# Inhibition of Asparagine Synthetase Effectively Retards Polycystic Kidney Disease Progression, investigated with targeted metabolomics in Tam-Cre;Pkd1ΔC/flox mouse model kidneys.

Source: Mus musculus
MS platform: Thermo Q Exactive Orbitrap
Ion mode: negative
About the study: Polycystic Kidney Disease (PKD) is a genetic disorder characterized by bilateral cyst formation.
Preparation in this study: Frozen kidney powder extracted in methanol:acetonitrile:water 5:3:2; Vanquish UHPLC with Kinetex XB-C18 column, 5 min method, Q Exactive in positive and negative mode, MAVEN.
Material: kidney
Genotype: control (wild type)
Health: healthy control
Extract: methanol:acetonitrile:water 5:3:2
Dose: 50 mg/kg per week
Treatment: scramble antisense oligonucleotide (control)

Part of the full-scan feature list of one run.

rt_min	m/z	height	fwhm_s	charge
0.38	98.025	3.6e5	11	-
0.38	113.036	1.9e5	10	-
0.38	155.002	1.2e5	12	-
0.38	87.045	7.8e4	7	-
0.39	68.014	2.7e5	1	-
0.39	117.929	1.7e5	1	-
0.39	72.009	1.9e5	2	1
0.39	109.041	1.2e5	19	-
0.40	78.919	4.1e5	2	-
0.40	69.009	1.5e5	15	-
0.41	97.041	2.1e5	4	-
0.41	117.929	1.6e5	3	-
0.41	151.040	9.6e4	4	-
0.41	147.959	9.6e4	5	-
0.42	78.919	4.2e5	3	-
0.42	121.030	9.7e4	4	-
0.42	114.934	8.1e4	9	-
0.43	93.021	9.0e4	15	-
0.43	120.032	1.2e5	1	-
0.43	885.550	8.7e4	1	1
0.43	750.545	7.2e4	1	1
0.43	766.539	7.2e4	1	1
0.44	113.036	1.9e5	7	-
0.44	121.030	9.0e4	3	-
0.45	94.981	1.2e5	7	-
0.45	65.015	8.0e4	14	-
0.45	235.974	6.3e5	23	-
0.45	74.025	3.7e5	14	-
0.46	120.032	1.2e5	2	-
0.47	78.919	4.2e5	2	-
0.47	117.929	1.7e5	2	-
0.48	177.968	1.7e5	18	-
0.48	235.974	6.7e5	5	-
0.49	117.929	1.7e5	2	-
0.49	112.986	8.4e4	14	-
0.49	72.009	2.1e5	11	-
0.49	121.030	9.6e4	7	-
0.49	106.041	7.6e4	5	-
0.49	87.045	7.5e4	5	-
0.49	176.970	6.6e4	13	-
0.50	220.960	1.8e5	14	-
0.51	174.955	1.4e5	15	-
0.51	187.010	7.6e4	5	-
0.52	236.971	4.0e5	15	-
0.52	97.041	2.2e5	8	-
0.52	325.558	1.9e5	2	-
0.52	222.956	7.3e4	15	-
0.52	652.124	6.4e4	1	1
0.53	610.113	7.3e5	2	1
0.53	78.919	4.2e5	3	-
0.53	74.025	3.8e5	8	-
0.53	653.155	2.7e5	2	1
0.53	579.027	2.2e5	2	1
0.53	304.037	1.5e5	2	2
0.53	379.050	1.1e5	2	-
0.53	535.085	1.0e5	4	-
0.53	418.110	8.0e4	2	-
0.53	321.040	7.9e4	2	-
0.53	320.062	7.7e4	3	-
0.53	466.059	7.4e4	1	-
0.53	208.551	7.2e4	2	-
0.53	497.065	6.1e4	2	-
0.53	68.014	3.1e5	5	-
0.53	280.450	2.6e5	2	-
0.53	289.068	2.2e5	2	-
0.53	305.551	1.7e5	2	-
0.53	289.010	1.4e5	2	2
0.53	272.934	1.2e5	3	-
0.53	327.072	7.7e4	4	-
0.53	276.042	6.7e4	2	-
0.54	371.538	2.3e5	3	2
0.54	280.949	1.7e5	3	2
0.54	328.943	1.6e5	2	-
0.54	363.878	1.1e5	2	-
0.54	115.076	9.7e4	15	-
0.54	369.590	7.7e4	2	-
0.54	553.092	7.2e4	2	-
0.54	247.937	7.7e5	2	-
0.54	196.976	5.6e5	2	-
0.54	279.937	3.5e5	3	-
0.54	184.955	3.1e5	3	-
0.54	494.886	3.0e5	1	-
0.54	496.882	2.4e5	2	-
0.54	158.939	1.6e5	3	-
0.54	247.438	1.4e5	2	-
0.54	362.880	1.0e5	2	-
0.54	366.889	8.5e4	2	-
0.54	364.876	8.4e4	2	-
0.54	498.878	6.1e4	1	-
0.55	438.966	7.7e5	3	-
0.55	203.947	6.0e5	3	-
0.55	112.937	5.5e5	1	-
0.55	310.954	4.8e5	3	-
0.55	98.025	4.3e5	12	-
0.55	230.530	3.7e5	2	2
0.55	290.945	3.0e5	3	-
0.55	402.995	2.9e5	3	-
0.55	439.963	2.7e5	3	-
0.55	240.896	2.5e5	2	-
0.55	495.884	2.1e5	2	-
0.55	250.932	1.9e5	2	-
0.55	304.061	1.5e5	4	-
0.55	312.953	1.1e5	2	-
0.55	402.822	1.1e5	1	-
0.55	594.849	1.1e5	2	-
0.55	296.938	1.0e5	3	-
0.55	160.939	1.0e5	2	-
0.55	420.956	1.0e5	2	-
0.55	322.072	9.3e4	2	-
0.55	593.852	8.4e4	2	-
0.55	168.911	8.2e4	2	-
0.55	169.978	7.9e4	2	-
0.55	289.948	6.8e4	1	-
0.55	345.905	5.8e5	2	-
0.55	293.943	5.3e5	3	-
0.55	115.051	3.9e5	13	-
0.55	440.962	3.0e5	2	-
0.55	426.507	2.4e5	2	2
0.55	152.986	2.4e5	2	-
0.55	244.997	2.2e5	2	-
0.55	742.068	1.4e5	3	-
0.55	592.854	1.3e5	1	-
0.55	400.827	1.3e5	2	-
0.55	247.442	1.2e5	1	-
0.55	238.987	1.2e5	2	-
0.55	667.064	9.8e4	2	-
0.55	157.087	8.9e4	15	-
0.55	330.493	8.8e4	3	-
0.55	392.961	8.1e4	2	-
0.55	303.083	7.6e4	3	-
0.55	171.103	7.5e4	6	-
0.55	80.965	7.3e4	2	-
0.55	690.821	6.9e4	2	-
0.55	130.965	6.8e4	3	-
0.55	471.970	6.6e4	2	-
0.55	433.987	6.5e4	1	-
0.56	304.982	5.5e5	2	-
0.56	536.934	5.3e5	2	1
0.56	505.989	5.1e5	3	1
0.56	444.870	4.4e5	2	-
0.56	207.015	4.4e5	3	-
0.56	240.018	3.9e5	2	-
0.56	306.066	3.5e5	2	-
0.56	241.002	2.8e5	2	-
0.56	184.986	2.7e5	2	-
0.56	443.872	2.7e5	2	-
0.56	189.004	2.5e5	5	-
0.56	271.057	2.4e5	2	-
0.56	168.981	2.3e5	2	-
0.56	612.148	2.2e5	3	-
0.56	196.885	2.0e5	2	-
0.56	350.810	2.0e5	2	-
0.56	202.036	2.0e5	2	-
0.56	210.992	1.9e5	3	-
0.56	259.057	1.6e5	2	-
0.56	158.960	1.5e5	2	-
0.56	386.033	1.4e5	2	-
0.56	241.894	1.4e5	2	-
0.56	206.943	1.4e5	2	-
0.56	310.531	1.2e5	2	-
0.56	222.008	1.2e5	2	-
0.56	348.899	1.2e5	2	-
0.56	356.062	1.1e5	2	-
0.56	242.891	1.0e5	2	-
0.56	663.015	9.6e4	1	-
0.56	630.993	9.1e4	2	-
0.56	391.033	8.4e4	2	-
0.56	272.000	7.7e4	2	-
0.56	603.956	7.3e4	1	-
0.56	369.067	6.9e4	2	-
0.56	535.038	6.8e4	1	-
0.56	189.932	6.7e4	2	-
0.56	669.060	6.6e4	2	-
0.56	321.991	5.0e5	2	-
0.56	348.815	4.2e5	2	-
0.56	449.024	3.8e5	2	-
0.56	629.135	3.4e5	3	1
0.56	709.112	3.3e5	2	1
0.56	188.020	3.0e5	2	-
0.56	236.023	3.0e5	3	-
0.56	97.959	2.5e5	2	-
0.56	308.962	2.2e5	2	-
0.56	189.495	2.1e5	3	-
0.56	225.027	2.0e5	3	-
0.56	477.141	2.0e5	2	2
0.56	704.042	1.9e5	2	-
0.56	349.812	1.9e5	2	-
0.56	204.051	1.7e5	4	-
0.56	338.989	1.7e5	3	-
0.56	295.061	1.7e5	2	-
0.56	343.067	1.5e5	3	-
0.56	406.992	1.5e5	2	-
0.56	67.342	1.4e5	2	-
0.56	270.977	1.3e5	2	-
0.56	130.999	1.2e5	2	-
0.56	114.933	9.7e4	2	-
0.56	256.997	9.7e4	2	-
0.56	229.535	9.2e4	2	-
0.56	282.953	8.5e4	2	-
0.56	192.981	8.3e4	2	-
0.56	87.020	8.2e4	14	-
0.56	79.957	8.2e4	1	-
0.56	219.051	7.8e4	2	-
0.56	290.983	7.7e4	2	-
0.56	457.975	7.6e4	2	-
0.56	280.935	7.3e4	3	-
0.56	227.023	7.2e4	3	-
0.56	320.959	7.2e4	1	-
0.56	405.994	7.1e4	2	-
0.56	504.944	6.9e4	2	-
0.56	639.682	6.9e4	2	-
0.56	166.975	6.6e4	3	-
0.57	138.971	5.9e5	2	-
0.57	196.923	5.6e5	2	-
0.57	252.018	5.0e5	2	-
0.57	216.909	4.3e5	2	-
0.57	78.959	3.6e5	2	-
0.57	210.008	3.2e5	2	-
0.57	98.964	2.5e5	2	-
0.57	353.899	2.1e5	1	-
0.57	157.014	2.0e5	5	-
0.57	226.019	1.8e5	2	-
0.57	182.997	1.7e5	2	-
0.57	261.073	1.7e5	3	-
0.57	281.933	1.7e5	3	-
0.57	275.088	1.7e5	3	-
0.57	254.034	1.6e5	2	-
0.57	139.004	1.6e5	2	-
0.57	156.030	1.5e5	3	-
0.57	195.927	1.4e5	1	-
0.57	427.018	1.3e5	3	-
0.57	196.932	1.3e5	2	-
0.57	280.615	1.2e5	2	-
0.57	280.961	1.2e5	2	-
0.57	95.025	1.1e5	10	-
0.57	360.141	1.1e5	2	-
0.57	216.051	1.1e5	3	-
0.57	225.007	1.1e5	2	-
0.57	207.992	1.0e5	2	-
0.57	259.840	8.9e4	1	-
0.57	313.057	8.7e4	3	-
0.57	380.961	8.5e4	2	-
0.57	194.013	7.1e4	2	-
0.57	272.089	7.0e4	2	-
0.57	142.051	7.7e5	4	-
0.57	424.049	4.9e5	2	1
0.57	87.009	4.5e5	3	-
0.57	187.025	3.5e5	4	-
0.57	467.091	3.4e5	3	-
0.57	206.961	3.1e5	2	-
0.57	329.052	3.0e5	3	-
0.57	190.018	2.9e5	2	-
0.57	112.012	2.7e5	4	-
0.57	200.056	2.3e5	3	-
0.57	310.969	2.3e5	2	-
0.57	523.989	2.1e5	2	-
0.57	250.039	2.1e5	3	-
0.57	613.140	1.8e5	3	-
0.57	332.031	1.8e5	2	-
0.57	369.876	1.8e5	1	-
0.57	170.046	1.8e5	3	-
0.57	243.062	1.6e5	2	-
0.57	257.078	1.4e5	3	-
0.57	213.002	1.3e5	3	-
0.57	276.558	1.3e5	3	-
0.57	588.075	1.2e5	2	-
0.57	442.017	1.1e5	3	-
0.57	86.033	1.1e5	4	-
0.57	333.028	1.1e5	2	-
0.57	207.956	1.1e5	3	-
0.57	284.008	1.0e5	2	-
0.57	213.007	8.9e4	3	-
0.57	234.062	8.5e4	1	-
0.57	447.959	8.3e4	2	-
0.57	335.062	8.1e4	2	-
0.57	221.030	7.6e4	3	-
0.57	175.953	6.1e4	3	-
0.57	221.971	4.9e5	3	-
0.57	455.050	4.6e5	2	-
0.57	73.030	4.5e5	3	-
0.57	174.041	4.4e5	4	-
0.57	202.072	3.5e5	4	-
0.57	348.087	3.1e5	3	-
0.57	86.025	2.2e5	12	-
0.57	190.036	2.1e5	2	-
0.57	330.944	2.0e5	2	-
0.57	373.078	1.9e5	2	-
0.57	69.009	1.9e5	8	-
0.57	229.047	1.7e5	3	-
0.57	247.057	1.6e5	3	-
0.57	268.050	1.5e5	3	-
0.57	554.136	1.4e5	3	-
0.57	608.079	1.4e5	3	-
0.57	238.039	1.3e5	4	-
0.57	461.189	1.2e5	2	-
0.57	229.072	1.2e5	2	-
0.57	446.055	1.1e5	2	-
0.57	100.040	1.1e5	4	-
0.57	331.126	1.0e5	2	-
0.57	289.991	9.8e4	2	-
0.57	231.062	9.3e4	1	-
0.57	266.034	7.6e4	2	-
0.57	239.023	7.4e4	1	-
0.57	201.071	6.7e4	2	-
0.58	268.974	3.6e5	2	-
0.58	205.072	3.5e5	4	-
0.58	393.993	3.1e5	2	-
0.58	248.971	2.9e5	3	-
0.58	523.048	1.9e5	1	-
0.58	296.045	1.5e5	2	-
0.58	220.976	1.4e5	3	-
0.58	440.982	1.2e5	1	-
0.58	346.910	7.9e4	2	-
0.58	224.049	7.7e4	3	-
0.58	558.064	3.6e5	2	-
0.58	422.061	3.1e5	2	-
0.58	482.102	2.2e5	3	-
0.58	291.003	2.1e5	1	-
0.58	293.018	1.6e5	1	-
0.58	151.040	1.2e5	5	-
0.58	395.988	1.2e5	1	-
0.58	182.994	8.6e4	2	-
0.59	259.022	7.6e5	3	-
0.59	284.912	4.5e5	2	-
0.59	178.905	1.3e5	2	-
0.59	344.916	8.7e4	2	-
0.59	401.109	4.3e5	2	-
0.59	231.087	4.2e5	3	-
0.59	300.049	3.6e5	3	-
0.59	243.028	3.6e5	3	-
0.59	283.914	3.4e5	2	-
0.59	264.055	2.9e5	4	-
0.59	72.993	2.5e5	4	-
0.59	191.012	2.3e5	4	-
0.59	286.909	1.8e5	2	-
0.59	232.083	1.6e5	3	-
0.59	191.029	1.6e5	4	-
0.59	289.033	1.4e5	2	-
0.59	271.105	1.4e5	2	-
0.59	204.034	1.1e5	3	-
0.59	168.991	1.1e5	2	-
0.59	154.015	7.2e4	1	-
0.60	273.038	5.3e5	2	-
0.60	289.115	4.9e5	2	-
0.60	333.059	4.7e5	2	-
0.60	187.061	3.8e5	3	-
0.60	248.988	3.4e5	2	-
0.60	253.050	3.1e5	3	-
0.60	279.567	3.0e5	4	2
0.60	248.060	3.0e5	2	-
0.60	201.052	2.7e5	2	-
0.60	262.003	2.4e5	2	-
0.60	248.023	2.3e5	4	-
0.60	367.065	2.0e5	2	-
0.60	258.038	2.0e5	2	-
0.60	366.083	1.9e5	2	-
0.60	365.049	1.8e5	2	-
0.60	268.983	1.7e5	2	-
0.60	228.063	1.7e5	1	-
0.60	204.005	1.5e5	3	-
0.60	261.109	1.4e5	2	-
0.60	167.035	1.3e5	2	-
0.60	154.999	1.3e5	4	-
0.60	241.035	1.1e5	3	-
0.60	355.088	7.2e5	2	1
0.60	174.052	6.6e5	2	-
0.60	189.077	4.5e5	2	-
0.60	236.078	4.2e5	2	-
0.60	445.053	4.0e5	2	-
0.60	244.023	3.8e5	2	-
0.60	189.052	3.6e5	2	-
0.60	239.034	3.5e5	2	-
0.60	274.105	3.5e5	2	-
0.60	275.125	3.1e5	2	-
0.60	185.057	3.0e5	3	-
0.60	164.839	2.9e5	1	-
0.60	71.014	2.3e5	4	-
0.60	399.094	2.1e5	3	-
0.60	306.083	2.1e5	2	-
0.60	422.070	2.0e5	1	-
0.60	322.045	2.0e5	3	-
0.60	82.972	2.0e5	2	-
0.60	304.115	1.9e5	3	-
0.60	361.099	1.6e5	1	-
0.60	162.049	1.5e5	3	-
0.60	293.028	1.3e5	1	-
0.60	246.098	1.3e5	3	-
0.60	234.044	1.2e5	5	-
0.60	166.835	1.1e5	2	-
0.60	317.110	1.0e5	2	-
0.61	325.078	7.2e5	2	1
0.61	103.004	5.1e5	4	-
0.61	102.056	5.0e5	2	-
0.61	360.070	4.9e5	2	-
0.61	387.117	4.7e5	2	-
0.61	523.077	4.0e5	2	-
0.61	110.985	3.4e5	2	-
0.61	396.115	3.1e5	2	-
0.61	105.019	3.1e5	2	-
0.61	260.089	2.8e5	2	-
